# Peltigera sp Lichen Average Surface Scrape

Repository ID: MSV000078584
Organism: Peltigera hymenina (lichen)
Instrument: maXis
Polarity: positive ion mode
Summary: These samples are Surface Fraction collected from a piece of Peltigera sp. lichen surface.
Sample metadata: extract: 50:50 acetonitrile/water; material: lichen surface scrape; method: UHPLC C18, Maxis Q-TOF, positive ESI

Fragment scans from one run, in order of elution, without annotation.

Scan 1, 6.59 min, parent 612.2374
# m/z	Abund
190.1060	1.00
436.1850	0.43
136.0774	0.29
462.9584	0.29
160.1570	0.28
479.5667	0.27
332.1419	0.25
532.0789	0.25
592.1086	0.25
307.2917	0.25
443.0286	0.25
191.1095	0.24
302.7624	0.24
453.4408	0.23
127.0340	0.22
490.9263	0.22
188.0648	0.21
218.1013	0.21
523.8152	0.21
110.0157	0.20
127.0968	0.20
139.0350	0.19

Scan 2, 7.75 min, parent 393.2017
# m/z	Abund
349.8977	1.00
340.1526	0.91
252.0314	0.87
87.0280	0.84
284.7066	0.82
349.1721	0.82
261.1171	0.80
242.1145	0.71
327.8908	0.71
267.2148	0.68
333.1048	0.66
341.0084	0.66
239.0459	0.64
122.9513	0.62

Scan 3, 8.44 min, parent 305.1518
# m/z	Abund
305.1559	1.00
263.9072	0.13
222.8831	0.09
303.1376	0.09
281.9196	0.08
184.8795	0.08
227.8790	0.08
279.8837	0.07
161.0676	0.07
249.1572	0.07
256.1232	0.07
119.0450	0.06
281.9854	0.06
205.0005	0.06
244.7534	0.06
129.9988	0.06
244.9869	0.06
303.1807	0.06
260.0304	0.06
257.3063	0.06
272.8329	0.06
135.1063	0.06

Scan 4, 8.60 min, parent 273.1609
# m/z	Abund
271.1537	1.00
128.8596	0.73
227.9026	0.65
234.9969	0.61
158.9683	0.60
159.9653	0.59
232.2317	0.59
271.1091	0.58
257.0569	0.51
133.9219	0.50
211.0022	0.49
156.8914	0.47
265.8456	0.47
206.1130	0.44
225.0869	0.43
135.9379	0.41
247.0531	0.41

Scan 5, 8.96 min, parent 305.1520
# m/z	Abund
305.1549	1.00
263.9031	0.10
99.8512	0.08
143.0845	0.07
229.0407	0.07
91.0525	0.07
285.2709	0.07
273.8042	0.06
160.8558	0.06
235.0583	0.06
284.0002	0.05
245.8957	0.05
243.8921	0.05
261.1459	0.05
281.9124	0.05
247.8901	0.05
219.1671	0.05
227.8726	0.05

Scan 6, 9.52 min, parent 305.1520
# m/z	Abund
305.1563	1.00
234.9451	0.10
228.0198	0.10
211.1584	0.09
238.9125	0.09
224.1593	0.08
263.0008	0.08
263.9118	0.08
190.0321	0.08
227.8783	0.08
202.0472	0.08
245.8904	0.08
265.8586	0.07
245.9407	0.07
144.1669	0.07
135.0945	0.06
264.8989	0.06
244.9959	0.06
214.0489	0.06
303.1949	0.06

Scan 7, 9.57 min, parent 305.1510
# m/z	Abund
305.1550	1.00
227.8880	0.10
263.8985	0.07
235.9167	0.07
286.0137	0.06
262.9851	0.06
299.9120	0.06
172.9725	0.06
245.9162	0.06
239.8829	0.06
129.9784	0.05
281.9184	0.05
106.8859	0.05
165.9950	0.05
285.8790	0.05
303.2110	0.04

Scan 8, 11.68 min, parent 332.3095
# m/z	Abund
270.2801	1.00
271.2826	0.44
311.3877	0.29
297.8786	0.26
284.8639	0.24
309.9633	0.24
111.8900	0.23
309.3714	0.23
240.0466	0.21
259.2834	0.21
164.8841	0.21
262.0759	0.21
247.8929	0.20
235.0525	0.20
200.8612	0.19
272.2778	0.19
185.9420	0.19
212.8659	0.19
308.1089	0.18
323.3827	0.17
325.0456	0.17

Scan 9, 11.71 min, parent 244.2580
# m/z	Abund
242.2849	1.00
204.9646	0.33
227.9574	0.26
223.2549	0.24
183.0494	0.23
212.8776	0.23
238.9039	0.22
171.1192	0.21
184.9338	0.21
135.1805	0.21
218.9813	0.20
173.9767	0.20
205.7595	0.19
145.0673	0.18
190.1095	0.18
169.0400	0.18
175.0442	0.18
180.2275	0.17
128.9504	0.17
229.1519	0.17
189.9174	0.16
231.9443	0.16

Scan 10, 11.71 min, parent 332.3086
# m/z	Abund
332.3126	1.00
270.2766	0.21
102.0950	0.13
137.0358	0.08
322.0063	0.08
268.8567	0.07
308.8746	0.07
265.9113	0.06
314.3097	0.06
287.1765	0.06
260.8241	0.06
200.0356	0.06
215.0173	0.06
291.8975	0.05
253.1982	0.05

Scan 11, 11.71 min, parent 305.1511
# m/z	Abund
235.1380	1.00
254.7652	0.73
243.9416	0.72
208.9005	0.66
258.7468	0.65
123.8731	0.62
302.9116	0.62
244.0722	0.61
273.1489	0.61
129.9513	0.59
220.9531	0.59
253.8638	0.59
197.1886	0.56
202.8860	0.55
256.2614	0.54
247.0820	0.52
214.0815	0.51
209.9979	0.49
286.2817	0.46

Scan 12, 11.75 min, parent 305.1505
# m/z	Abund
256.2661	1.00
257.2704	0.83
183.8092	0.50
282.9619	0.50
289.1660	0.50
172.9829	0.45
283.1327	0.45
221.1155	0.44
231.9048	0.44
290.8743	0.44
291.1799	0.44
245.0148	0.44
245.8881	0.42
64.8935	0.41
246.8936	0.41
286.9337	0.41
91.0465	0.40
190.8696	0.40
239.9907	0.40
225.7596	0.39
161.8692	0.38
243.9194	0.38

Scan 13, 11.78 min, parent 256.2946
# m/z	Abund
256.2981	1.00
213.9190	0.18
144.1757	0.12
145.1728	0.11
195.9129	0.10
241.9035	0.08
207.8661	0.08
182.0249	0.08
173.9479	0.07
240.9325	0.07
103.0788	0.07
223.0201	0.07
203.9449	0.06
217.0006	0.06
149.1396	0.06
195.1008	0.06
214.2533	0.06
238.1723	0.06
159.9935	0.05
252.1637	0.05
236.7339	0.05
197.9075	0.05

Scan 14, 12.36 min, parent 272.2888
# m/z	Abund
254.2087	1.00
158.9580	0.80
128.9534	0.60
252.9603	0.44
263.2141	0.35
236.9234	0.34
270.2744	0.34
208.1983	0.33
248.9623	0.33
216.1684	0.31
150.9190	0.31
128.9140	0.30
256.1230	0.30
256.1676	0.29
132.1635	0.28
205.0859	0.28
270.1894	0.28
255.2192	0.27

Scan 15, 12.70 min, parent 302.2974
# m/z	Abund
284.2895	1.00
280.0435	0.71
202.0390	0.66
172.8583	0.64
245.8923	0.59
207.8716	0.58
220.8759	0.57
234.1225	0.57
267.2856	0.57
252.0275	0.55
263.9025	0.55
119.9830	0.54
182.7934	0.52
284.3300	0.52
285.2967	0.51
121.0405	0.49
267.1783	0.49
286.3099	0.49
183.1534	0.48
285.1190	0.48
130.9582	0.47
300.2188	0.47

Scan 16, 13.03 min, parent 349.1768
# m/z	Abund
143.0604	1.00
339.7699	0.90
161.8540	0.89
247.8550	0.87
149.0616	0.75
304.3678	0.74
169.1718	0.72
189.9035	0.72
168.8044	0.69
146.1815	0.67
148.9207	0.67
253.0939	0.67
324.1451	0.67
334.9007	0.66
346.3057	0.64
265.9077	0.57

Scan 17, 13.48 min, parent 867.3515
# m/z	Abund
453.1675	1.00
454.1715	0.27
455.1634	0.21
456.1652	0.06
311.2573	0.05
456.7609	0.05
432.9607	0.05
798.2502	0.05
803.6802	0.05
853.3154	0.04
439.1826	0.04
314.3374	0.04
223.1862	0.04
357.1526	0.04
412.4890	0.04
599.3708	0.04
615.0748	0.04
354.1461	0.04
396.1929	0.04
435.1916	0.04
322.3915	0.03
460.9647	0.03

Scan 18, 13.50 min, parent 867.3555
# m/z	Abund
453.1657	1.00
454.1703	0.22
455.1684	0.14
437.1795	0.04
438.1854	0.03
453.8304	0.02
253.1340	0.02
318.8911	0.02
239.7621	0.02
428.1320	0.02
197.9012	0.02
297.7299	0.02
454.8139	0.02
332.7254	0.02
527.5558	0.02
311.2707	0.02
456.1581	0.02
452.3849	0.02
774.8663	0.02
286.3059	0.02
378.2516	0.02
453.7516	0.02

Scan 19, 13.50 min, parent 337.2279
# m/z	Abund
239.1590	1.00
335.2212	0.51
149.0321	0.36
247.9109	0.32
233.1059	0.29
277.1327	0.28
69.1027	0.27
245.0829	0.27
117.9227	0.26
301.0843	0.26
237.1497	0.26
272.9276	0.25
299.0983	0.24
178.0531	0.24
192.9100	0.24
127.0382	0.23
200.0827	0.22
240.1629	0.22
129.0539	0.21
135.0736	0.21
236.9076	0.21
251.8721	0.20

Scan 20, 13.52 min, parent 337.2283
# m/z	Abund
239.1594	1.00
335.2164	0.82
240.1691	0.37
204.0834	0.35
237.2110	0.32
254.0947	0.31
236.0997	0.31
141.9576	0.25
177.0347	0.25
201.0947	0.23
231.0350	0.23
256.8366	0.23
158.1131	0.23
202.9162	0.23
268.1284	0.23
162.1070	0.22
287.2125	0.22
227.0875	0.21
143.1815	0.20
238.7616	0.19
274.8479	0.19
320.2310	0.19

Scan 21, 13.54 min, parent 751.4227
# m/z	Abund
337.2338	1.00
437.1902	0.36
338.2372	0.27
438.1972	0.07
748.5445	0.04
146.0445	0.04
437.2485	0.04
162.8001	0.04
439.1985	0.04
322.7995	0.03
685.9300	0.03
209.7643	0.03
337.1083	0.03
494.7531	0.03
235.9077	0.03
336.8671	0.03
306.1904	0.03
336.2646	0.03
204.8069	0.02
589.4000	0.02
606.9971	0.02
733.0969	0.02

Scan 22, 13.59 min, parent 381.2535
# m/z	Abund
381.2586	1.00
171.0607	0.09
362.0663	0.04
158.9624	0.04
291.7572	0.04
298.2523	0.03
129.0452	0.03
170.9442	0.03
365.2659	0.03
189.1305	0.03
263.8762	0.03
124.9249	0.03
273.1809	0.03
132.0833	0.03
356.8884	0.03
239.1524	0.03
173.0702	0.03
115.9577	0.02
172.1147	0.02
236.9813	0.02
284.2896	0.02
350.8945	0.02

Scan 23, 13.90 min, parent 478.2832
# m/z	Abund
337.2734	1.00
338.2772	0.21
461.4284	0.14
478.2771	0.13
460.3022	0.10
421.3581	0.10
335.2583	0.08
336.2613	0.07
297.1167	0.06
453.3906	0.06
340.3027	0.06
133.1036	0.05
140.0580	0.05
218.9048	0.05
241.8603	0.05
339.2773	0.05
284.8170	0.05
220.2615	0.05
233.2314	0.05
333.0281	0.05
99.0631	0.05
439.3586	0.05

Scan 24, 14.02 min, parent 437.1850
# m/z	Abund
421.3625	1.00
310.1522	0.81
358.0636	0.76
354.2398	0.73
416.2976	0.73
119.0430	0.67
217.1059	0.67
300.1532	0.67
133.0827	0.65
213.9734	0.65
393.1484	0.65
426.7133	0.64
381.7870	0.63
282.1323	0.62
375.3702	0.60
421.0503	0.60
421.1646	0.59
423.3527	0.59
233.0760	0.58
347.8086	0.58
358.3536	0.56
295.1741	0.55

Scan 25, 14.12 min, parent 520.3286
# m/z	Abund
184.0727	1.00
185.0774	0.10
518.3340	0.09
104.1016	0.05
502.3286	0.05
125.0006	0.04
461.1987	0.04
332.9365	0.04
165.8102	0.04
183.9375	0.03
206.1647	0.03
114.9719	0.03
347.8368	0.03
252.8779	0.03
452.6693	0.03
123.1341	0.03
129.9851	0.03
193.0430	0.03
131.0173	0.03
161.9603	0.03
466.2313	0.03
503.3194	0.03

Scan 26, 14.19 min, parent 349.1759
# m/z	Abund
159.1188	1.00
265.8662	0.93
204.8101	0.81
308.0535	0.81
192.0742	0.70
247.8808	0.67
245.8200	0.65
325.8539	0.65
118.0487	0.63
186.0699	0.61

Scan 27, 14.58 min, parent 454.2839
# m/z	Abund
313.2726	1.00
436.2794	0.33
314.2754	0.28
216.0622	0.26
393.2414	0.21
437.2933	0.15
282.2808	0.14
142.0291	0.13
312.6601	0.13
443.8794	0.13
333.2129	0.12
406.8173	0.12
438.5074	0.12
221.0446	0.11
349.0856	0.11
315.2739	0.11
155.0102	0.10
225.1322	0.10
167.1432	0.10
180.0991	0.10
289.3524	0.09
80.0047	0.09

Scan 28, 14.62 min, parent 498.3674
# m/z	Abund
236.1470	1.00
496.3639	0.18
237.1504	0.15
480.3635	0.13
144.1040	0.12
398.7910	0.08
313.2759	0.08
184.0700	0.08
382.2651	0.07
495.4621	0.07
397.2669	0.07
478.3548	0.06
186.0176	0.06
383.1295	0.06
159.0504	0.06
162.1095	0.06
396.8069	0.06
410.7443	0.06
98.9895	0.06
187.0373	0.06
326.2735	0.06
400.8253	0.06

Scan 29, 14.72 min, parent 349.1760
# m/z	Abund
341.0702	1.00
310.9242	0.98
280.2436	0.92
223.1746	0.85
347.1733	0.85
258.0669	0.83
232.9244	0.81
219.2051	0.79
331.2287	0.79
162.9423	0.77
347.2227	0.77
302.1603	0.75
224.9651	0.70
95.0184	0.68
284.0918	0.66

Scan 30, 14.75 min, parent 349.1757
# m/z	Abund
347.1767	1.00
149.1105	0.64
261.8023	0.63
265.8693	0.62
233.0765	0.56
233.1555	0.55
344.7266	0.55
310.9946	0.51
173.0959	0.49
167.0483	0.47
214.1806	0.46

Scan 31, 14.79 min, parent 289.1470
# m/z	Abund
233.0889	1.00
105.1215	0.37
194.8975	0.36
263.8765	0.36
280.1299	0.36
216.9387	0.35
221.1717	0.35
230.9175	0.35
256.2759	0.34
177.0235	0.34
262.1400	0.34
211.0661	0.33
220.9409	0.32
233.1671	0.32
261.8919	0.32
173.8741	0.31
264.8741	0.31
241.9000	0.30
287.2805	0.30
184.8875	0.29
249.1099	0.29
287.1861	0.28

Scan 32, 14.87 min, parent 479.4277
# m/z	Abund
461.4318	1.00
462.4258	0.41
321.3310	0.37
421.3524	0.24
411.2776	0.18
463.3055	0.18
476.8248	0.17
133.0713	0.17
441.2877	0.16
317.0642	0.16
180.1793	0.15
398.6890	0.15
443.8837	0.15
211.0634	0.15
445.3190	0.15
463.4299	0.15
272.7804	0.14
252.1729	0.14
330.7469	0.13
439.3289	0.13
475.2961	0.13
437.9366	0.13

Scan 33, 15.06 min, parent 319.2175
# m/z	Abund
301.2146	1.00
172.8601	0.63
303.0258	0.63
279.1384	0.62
99.0412	0.58
194.8116	0.58
317.1104	0.58
294.3064	0.56
278.9024	0.51
170.8198	0.49

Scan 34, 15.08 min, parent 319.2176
# m/z	Abund
203.0588	1.00
317.2307	0.96
117.9598	0.94
295.0990	0.89
271.8968	0.83
316.2743	0.80
200.0072	0.78
317.1847	0.78
242.1293	0.76
301.2007	0.70
261.1389	0.68
317.1173	0.65

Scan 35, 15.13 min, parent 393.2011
# m/z	Abund
375.2964	1.00
377.3224	0.64
253.1885	0.42
323.1070	0.40
346.9544	0.39
237.1626	0.36
391.2362	0.36
234.0891	0.35
383.8863	0.35
147.1168	0.33
367.1903	0.32
214.1279	0.31
218.2719	0.31
225.1591	0.31

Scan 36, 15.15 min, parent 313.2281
# m/z	Abund
271.1674	1.00
151.0396	0.74
166.0641	0.72
292.2643	0.61
273.1484	0.55
263.2400	0.53
246.8658	0.52
244.2988	0.49
277.2128	0.49
57.0822	0.48
140.8290	0.48
249.7575	0.48
280.0034	0.48
297.2292	0.48
125.1299	0.47
171.0068	0.47
289.1322	0.47
161.0927	0.46
180.2005	0.45
257.1534	0.45
298.0706	0.45
282.0119	0.44

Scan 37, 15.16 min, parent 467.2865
# m/z	Abund
465.2828	1.00
437.1993	0.22
378.2755	0.22
451.2858	0.22
421.8469	0.18
393.8036	0.17
425.3000	0.17
464.7628	0.17
376.9991	0.17
340.1991	0.16
389.0193	0.16
389.1568	0.16
299.9635	0.16
192.9380	0.16
447.4169	0.16
359.0207	0.15
294.3266	0.15
295.0851	0.15
288.1955	0.14
371.8385	0.14
465.4151	0.14

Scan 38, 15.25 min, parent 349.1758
# m/z	Abund
296.0983	1.00
204.0300	0.99
281.9042	0.87
171.0826	0.80
270.1308	0.75
165.0527	0.71
60.0399	0.70
154.1219	0.70
333.2638	0.68
347.2547	0.67
136.0635	0.65
239.8738	0.65
301.3477	0.65
151.0365	0.64
252.8719	0.64
339.6894	0.64
301.0920	0.62
133.0828	0.61
253.0619	0.61
148.1252	0.59
249.1765	0.59
282.9589	0.59

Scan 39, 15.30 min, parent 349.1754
# m/z	Abund
323.6975	1.00
149.0278	0.90
251.1912	0.87
313.8864	0.85
159.8073	0.79
347.2536	0.77
146.1625	0.75
125.0032	0.73
128.9504	0.73
346.7249	0.73
347.1438	0.73
213.1241	0.71
139.0539	0.69

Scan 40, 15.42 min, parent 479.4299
# m/z	Abund
461.4258	1.00
421.3539	0.63
462.4228	0.60
422.3591	0.45
321.3250	0.32
322.3280	0.30
225.1378	0.28
464.4329	0.24
420.2545	0.23
477.4282	0.23
188.0949	0.20
461.5036	0.20
398.8679	0.20
310.2435	0.19
349.0819	0.19
416.1002	0.19
385.2484	0.18
91.9013	0.18
226.1487	0.18
413.0595	0.17
184.9770	0.17
283.1062	0.17

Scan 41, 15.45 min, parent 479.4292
# m/z	Abund
479.4362	1.00
461.4284	0.62
462.4341	0.29
321.3255	0.29
463.4228	0.16
322.3236	0.13
422.3610	0.11
309.1855	0.10
334.9808	0.10
406.3807	0.10
103.0544	0.10
222.0043	0.09
343.9319	0.09
225.1449	0.08
476.4030	0.08
125.1065	0.08
244.1309	0.08
451.8653	0.08
239.1128	0.08
425.3946	0.08
289.0138	0.08
319.3007	0.08

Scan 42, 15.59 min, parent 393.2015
# m/z	Abund
61.9581	1.00
224.9889	0.92
366.8586	0.92
197.1353	0.85
229.0403	0.81
315.1039	0.77
295.2393	0.76
355.0460	0.76
360.1912	0.76
300.0155	0.74
322.2382	0.66
391.2937	0.55

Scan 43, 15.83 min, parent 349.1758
# m/z	Abund
349.1809	1.00
123.9634	0.06
207.0367	0.05
218.2504	0.05
272.8484	0.05
212.9666	0.05
321.2302	0.05
230.9773	0.04
329.2091	0.04
313.2541	0.04
347.2571	0.04
327.2224	0.04
164.1532	0.04
347.2275	0.04
314.2588	0.04
180.8177	0.04
174.0311	0.03
347.1830	0.03

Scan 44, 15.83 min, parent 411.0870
# m/z	Abund
411.0903	1.00
125.0004	0.07
105.0702	0.06
216.9527	0.06
285.2659	0.06
267.1709	0.06
392.1848	0.06
403.0551	0.06
305.7852	0.05
385.3213	0.05
311.2739	0.05
371.1737	0.05
393.3011	0.05
147.1114	0.05
161.0948	0.05
243.2167	0.05
250.1721	0.05
349.8396	0.05
408.3607	0.04

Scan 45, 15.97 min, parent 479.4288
# m/z	Abund
461.4261	1.00
462.4305	0.62
225.1393	0.60
421.3600	0.34
463.4401	0.30
424.3684	0.25
337.2683	0.24
413.5038	0.23
411.2405	0.22
477.4210	0.22
469.4339	0.20
437.6943	0.20
238.8325	0.20
455.2983	0.20
423.3796	0.19
473.4962	0.19
271.2010	0.18
397.7906	0.18
101.0437	0.17
321.3300	0.17
421.2703	0.17
422.3622	0.17

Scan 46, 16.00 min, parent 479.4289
# m/z	Abund
461.4278	1.00
463.4247	0.27
421.3551	0.18
477.4178	0.17
423.3663	0.16
188.2147	0.14
462.4280	0.13
395.9548	0.13
118.9061	0.12
407.7927	0.12
423.2744	0.12
179.1012	0.11
347.8700	0.11
321.3194	0.10
477.7675	0.10
294.3423	0.10
318.8665	0.10
201.0695	0.10
217.1085	0.10
320.8920	0.10
419.1854	0.10
125.1119	0.09

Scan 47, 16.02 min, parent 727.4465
# m/z	Abund
301.1359	1.00
585.2127	0.94
493.0453	0.93
226.9515	0.89
181.9038	0.87
190.0928	0.85
241.1516	0.83
460.3632	0.83
184.0745	0.81
375.1961	0.76
377.2196	0.76
598.7914	0.76
724.4886	0.74
375.3131	0.72
200.9456	0.70
131.0721	0.68
135.0786	0.68
472.9297	0.68
632.9886	0.68
723.5032	0.68
260.8784	0.67
305.1497	0.67

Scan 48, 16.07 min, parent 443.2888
# m/z	Abund
441.2585	1.00
113.0655	0.69
138.1374	0.56
412.3673	0.56
440.3925	0.49
387.2545	0.46
247.1940	0.43
417.0122	0.41
422.9141	0.41
145.1028	0.39
424.3570	0.38
165.1675	0.37
384.2991	0.37
426.3716	0.37
182.1023	0.36
441.1865	0.36
441.3181	0.32

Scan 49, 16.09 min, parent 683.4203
# m/z	Abund
679.4700	1.00
451.3232	0.87
649.0469	0.78
383.3900	0.73
670.1782	0.68
271.1746	0.66
640.1130	0.65
603.8954	0.61
170.0918	0.59
563.2682	0.59
681.8214	0.59
481.8654	0.56
501.1472	0.55
570.8419	0.55
583.1430	0.55
619.5690	0.55
498.8197	0.54
647.0405	0.54
317.1273	0.52
483.0589	0.52
370.7832	0.51
540.8828	0.51

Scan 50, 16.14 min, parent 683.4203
# m/z	Abund
369.0926	1.00
562.9351	0.98
680.6085	0.96
451.3292	0.92
657.2547	0.92
239.0395	0.90
345.1961	0.90
281.0441	0.88
635.8373	0.88
681.5331	0.88
232.0930	0.86
279.9308	0.84
463.7433	0.84
398.6896	0.82
419.2520	0.82
259.1068	0.80
355.2302	0.80
517.1232	0.80
681.4417	0.80
435.2217	0.78
476.8211	0.78
598.3299	0.73

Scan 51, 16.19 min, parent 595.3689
# m/z	Abund
469.2212	1.00
509.2769	0.90
228.1312	0.71
215.0840	0.69
513.8093	0.63
400.9808	0.61
105.0888	0.60
288.9155	0.58
444.8481	0.58
263.2366	0.57
516.1852	0.57
537.4726	0.57
243.1211	0.55
468.7961	0.55
184.8839	0.54
450.6938	0.54
593.4163	0.54
232.0954	0.52
271.1436	0.48
431.2103	0.48
592.9800	0.48
106.0684	0.47

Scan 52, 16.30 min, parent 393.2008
# m/z	Abund
375.3031	1.00
376.3026	0.65
377.3110	0.51
248.1342	0.48
249.1634	0.42
270.2485	0.38
335.1949	0.38
374.2183	0.36
192.9575	0.35
267.1861	0.35
250.1573	0.34
265.1100	0.33
310.0473	0.33
171.8514	0.32
391.2291	0.31
331.0402	0.29
250.1825	0.29
343.8398	0.29
307.0267	0.28
235.1501	0.27
333.0967	0.27
234.1402	0.27

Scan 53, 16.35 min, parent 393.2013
# m/z	Abund
143.0746	1.00
255.2191	0.89
295.1978	0.89
321.1276	0.84
315.1883	0.81
73.9994	0.79
227.9749	0.79
95.0881	0.75
342.9063	0.75
376.2910	0.75
373.2751	0.74
302.9595	0.72
149.0202	0.70
235.1498	0.70
250.1602	0.70
267.7933	0.70
331.8551	0.67
273.2010	0.65
391.2008	0.63
357.2390	0.61
375.3053	0.53
391.2822	0.42

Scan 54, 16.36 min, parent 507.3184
# m/z	Abund
165.9923	1.00
259.1132	1.00
141.0842	0.97
381.1897	0.88
504.3210	0.80
127.0344	0.76
358.4365	0.73
375.2467	0.73
505.3227	0.72
367.7585	0.70
155.0613	0.68
243.1305	0.68
319.1548	0.65
467.4012	0.62
265.2524	0.61
111.1206	0.59
179.9334	0.58
372.1698	0.58
465.1706	0.58
497.3831	0.58
371.1634	0.57
336.8484	0.55

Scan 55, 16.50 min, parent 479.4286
# m/z	Abund
461.4286	1.00
462.4264	0.50
423.3672	0.34
227.1573	0.29
422.3620	0.28
421.3549	0.27
225.1411	0.24
441.3017	0.19
187.9667	0.17
477.3360	0.17
226.1458	0.16
368.9048	0.16
280.1569	0.15
221.8859	0.15
445.7957	0.15
463.1857	0.15
255.2100	0.14
169.0865	0.14
276.9547	0.14
334.0346	0.14
420.3403	0.14
464.4330	0.13

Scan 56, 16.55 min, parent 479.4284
# m/z	Abund
461.4288	1.00
462.4330	0.42
125.1068	0.40
421.3568	0.39
423.3729	0.29
460.2040	0.24
477.4283	0.24
227.1593	0.21
173.0823	0.21
225.1414	0.21
461.2533	0.19
321.3391	0.16
158.9636	0.16
180.0721	0.16
477.3297	0.16
477.2327	0.15
103.0563	0.14
379.4026	0.14
422.3646	0.14
425.1726	0.14
210.0493	0.14
257.2358	0.14

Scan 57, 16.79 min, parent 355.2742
# m/z	Abund
197.1238	1.00
328.7561	0.93
102.0626	0.85
353.7190	0.82
121.0536	0.80
245.2297	0.79
313.1913	0.79
312.7231	0.77
254.8790	0.74
316.1748	0.74
261.2254	0.70
192.1397	0.69
294.1250	0.67
309.2798	0.67
352.8399	0.67
338.7028	0.66
187.0887	0.62
352.1859	0.62
250.2892	0.61
353.1735	0.61
185.0255	0.59
206.9856	0.59

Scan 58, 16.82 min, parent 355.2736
# m/z	Abund
262.8949	1.00
255.0955	0.94
212.0448	0.91
259.7354	0.86
131.0494	0.80
184.0254	0.77
245.1740	0.77
147.1192	0.74
173.0747	0.72
353.2786	0.72
194.0318	0.71
262.2401	0.68
291.1972	0.68
314.3101	0.68
315.1600	0.66
320.8713	0.66
262.8690	0.65
301.0852	0.63
296.3381	0.60
149.1298	0.58
324.9234	0.58
338.3225	0.58

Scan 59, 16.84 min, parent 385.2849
# m/z	Abund
383.6637	1.00
380.2135	0.94
90.0258	0.92
149.1345	0.92
336.8666	0.88
340.8749	0.87
163.1378	0.83
173.1449	0.83
329.2388	0.81
134.0695	0.79
252.8685	0.79
158.9852	0.75
343.2234	0.75
371.2476	0.75
311.2537	0.73
302.2775	0.71
383.2272	0.71
340.7794	0.69
194.1924	0.67
210.8030	0.67
276.9908	0.67
383.2772	0.63

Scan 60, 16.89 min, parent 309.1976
# m/z	Abund
307.1645	1.00
221.1501	0.56
165.0547	0.43
307.2239	0.41
306.1530	0.40
222.1462	0.35
275.2109	0.32
257.0324	0.32
151.0361	0.31
268.1512	0.30
149.0213	0.26
166.0586	0.25
244.0091	0.25
293.7287	0.25
290.3546	0.23
172.8360	0.23
155.9007	0.22
205.0142	0.22
256.9546	0.22
288.1476	0.22
108.9553	0.22
111.1162	0.22
